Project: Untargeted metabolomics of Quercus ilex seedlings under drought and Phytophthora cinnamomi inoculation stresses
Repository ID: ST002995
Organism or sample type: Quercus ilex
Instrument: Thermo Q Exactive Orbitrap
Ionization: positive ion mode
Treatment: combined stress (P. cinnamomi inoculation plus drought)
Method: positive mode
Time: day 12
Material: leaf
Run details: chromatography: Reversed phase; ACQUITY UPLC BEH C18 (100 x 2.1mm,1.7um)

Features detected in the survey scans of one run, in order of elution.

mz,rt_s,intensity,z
566.4266,467,1.1e6,3
639.2401,467,1.0e6,-
871.1186,467,9.2e5,2
423.2344,467,3.0e6,1
281.2082,467,2.2e6,-
701.1465,467,9.9e5,-
455.2243,468,4.7e6,1
279.1926,468,4.3e6,1
203.1791,468,4.2e6,1
327.2887,468,3.2e6,1
555.2766,468,3.1e6,1
309.2782,468,2.0e6,1
363.3098,469,5.1e6,1
505.2033,469,3.7e6,1
291.2677,469,2.5e6,1
541.2973,469,1.8e6,1
182.0232,469,1.6e6,-
257.2106,469,1.1e6,-
283.0807,470,4.5e6,-
453.2108,470,2.3e6,-
121.0281,470,2.0e6,-
470.2375,470,1.9e6,-
381.1665,470,1.9e6,-
715.2925,470,1.3e6,-
435.2004,470,1.1e6,-
268.1878,471,1.2e6,-
172.1692,471,9.3e5,-
439.2295,472,9.5e5,-
251.1249,472,4.7e6,-
231.1351,472,3.3e6,1
227.1038,472,2.7e6,-
421.2188,472,1.5e6,-
165.1271,472,1.1e6,-
257.1742,472,9.8e5,-
235.1663,473,3.3e6,-
579.2190,473,1.7e6,1
195.1741,473,1.5e6,-
249.1456,473,1.4e6,1
565.2610,473,1.2e6,1
529.3337,474,1.8e6,1
